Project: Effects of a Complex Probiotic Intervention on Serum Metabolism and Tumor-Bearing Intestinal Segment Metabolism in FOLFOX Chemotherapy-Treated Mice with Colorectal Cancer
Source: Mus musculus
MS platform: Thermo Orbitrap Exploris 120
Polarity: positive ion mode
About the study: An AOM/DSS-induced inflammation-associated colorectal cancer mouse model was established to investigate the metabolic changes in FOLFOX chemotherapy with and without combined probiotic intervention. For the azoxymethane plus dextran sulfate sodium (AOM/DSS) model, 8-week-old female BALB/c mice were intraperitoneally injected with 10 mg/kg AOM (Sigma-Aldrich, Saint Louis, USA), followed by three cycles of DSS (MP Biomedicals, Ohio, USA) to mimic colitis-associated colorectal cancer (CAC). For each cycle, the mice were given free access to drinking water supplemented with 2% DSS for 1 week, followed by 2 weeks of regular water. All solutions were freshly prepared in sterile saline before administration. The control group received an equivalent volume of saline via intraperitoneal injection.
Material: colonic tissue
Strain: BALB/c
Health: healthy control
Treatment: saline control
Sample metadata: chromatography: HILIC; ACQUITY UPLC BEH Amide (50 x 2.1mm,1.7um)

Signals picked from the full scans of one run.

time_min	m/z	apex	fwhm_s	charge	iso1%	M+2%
3.23	245.160	6.1e5	5	-	-	-
3.23	156.149	5.6e5	9	-	-	-
3.23	234.133	5.0e5	3	-	-	-
3.23	225.207	4.4e5	9	-	-	-
3.23	109.076	4.4e5	6	-	-	-
3.23	205.118	4.3e5	8	-	-	-
3.23	88.112	4.1e5	11	-	-	-
3.23	152.070	3.1e5	8	-	-	-
3.23	129.102	2.1e5	8	-	-	-
3.23	229.154	2.1e5	9	-	-	-
3.24	160.901	2.6e6	13	-	-	-
3.24	271.912	1.6e6	3	-	-	-
3.24	309.868	7.8e5	3	-	-	-
3.24	274.274	4.4e5	9	-	-	-
3.24	146.980	4.4e5	8	-	-	-
3.24	145.108	4.0e5	8	-	-	-
3.24	162.899	3.7e5	13	-	-	-
3.24	124.024	3.4e5	13	-	-	-
3.24	150.058	2.6e5	12	-	-	-
3.24	151.061	2.4e5	15	-	-	-
3.24	282.839	2.4e5	6	-	-	-
3.24	182.081	2.0e5	10	-	-	-
3.24	179.118	2.0e5	8	-	-	-
3.24	117.074	1.9e5	10	-	-	-
3.24	111.055	1.8e5	7	-	-	-
3.25	144.982	8.7e5	7	-	-	-
3.25	129.066	5.8e5	3	-	-	-
3.25	255.938	5.2e5	3	-	-	-
3.25	84.081	4.5e5	8	-	-	-
3.25	88.076	2.9e5	6	-	-	-
3.25	127.097	2.9e5	8	-	-	-
3.25	90.091	2.8e5	12	-	-	-
3.25	106.086	2.4e5	8	-	-	-
3.25	320.163	2.4e5	3	-	-	-
3.25	136.062	2.1e5	6	-	-	-
3.27	147.076	1.6e6	4	-	-	-
3.27	89.107	1.5e6	8	-	-	-
3.27	206.102	9.4e5	7	-	-	-
3.27	134.081	8.8e5	3	-	-	-
3.27	128.070	8.7e5	5	-	-	-
3.27	314.171	4.3e5	3	-	-	-
3.27	215.139	3.7e5	8	-	-	-
3.27	117.102	2.8e5	9	-	-	-
3.27	292.175	2.6e5	3	-	-	-
3.27	140.118	2.5e5	7	-	-	-
3.27	198.123	2.2e5	8	-	-	-
3.27	102.127	2.1e5	12	-	-	-
3.27	216.134	2.0e5	8	-	-	-
3.27	165.065	2.0e5	8	-	-	-
3.28	92.016	2.0e6	3	-	-	-
3.28	103.050	1.9e6	3	-	-	-
3.28	112.023	1.8e6	3	-	-	-
3.28	72.081	1.6e6	8	-	-	-
3.28	114.066	1.5e6	13	1	5	-
3.28	288.203	1.2e6	3	-	-	-
3.28	258.145	7.3e5	3	-	-	-
3.28	182.092	6.7e5	3	-	-	-
3.28	213.123	5.9e5	5	-	-	-
3.28	86.060	5.6e5	3	-	-	-
3.28	203.150	5.5e5	5	-	-	-
3.28	357.224	4.4e5	3	-	-	-
3.28	86.096	4.3e5	8	-	-	-
3.28	178.107	3.8e5	3	-	-	-
3.28	276.166	3.2e5	3	-	-	-
3.28	147.113	2.6e5	3	-	-	-
3.28	326.207	2.4e5	4	-	-	-
3.28	312.192	1.9e5	4	-	-	-
3.28	158.092	1.9e5	4	-	-	-
3.28	163.050	1.8e5	7	-	-	-
3.29	153.991	2.1e6	3	-	-	-
3.29	188.128	9.1e5	3	-	-	-
3.29	322.187	8.2e5	3	-	-	-
3.29	230.113	7.8e5	2	-	-	-
3.29	78.956	7.0e5	8	-	-	-
3.29	156.077	5.3e5	3	-	-	-
3.29	116.082	4.7e5	8	-	-	-
3.29	200.103	3.7e5	2	-	-	-
3.29	157.083	3.5e5	3	-	-	-
3.30	345.947	3.2e6	2	-	-	-
3.30	279.975	3.1e6	2	-	-	-
3.30	269.039	2.9e6	2	-	-	-
3.30	247.057	2.3e6	3	-	-	-
3.30	144.927	1.5e6	3	-	-	-
3.30	174.011	1.3e6	2	-	-	-
3.30	385.940	1.3e6	3	-	-	-
3.30	144.047	5.2e5	2	-	-	-
3.30	122.071	4.6e5	5	-	-	-
3.30	120.966	3.5e5	9	-	-	-
3.30	266.923	3.1e5	15	-	-	-
3.31	256.014	3.0e6	3	-	-	-
3.31	291.021	2.9e6	3	-	-	-
3.31	361.978	2.2e6	3	-	-	-
3.31	202.969	1.0e6	7	-	-	-
3.31	443.981	8.8e5	2	-	-	-
3.31	467.943	8.3e5	4	-	-	-
3.31	569.973	5.6e5	3	-	-	-
3.31	135.022	4.4e5	3	-	-	-
3.31	242.962	3.9e5	5	-	-	-
3.31	106.971	2.3e5	11	-	-	-
3.32	438.916	3.0e6	7	-	-	-
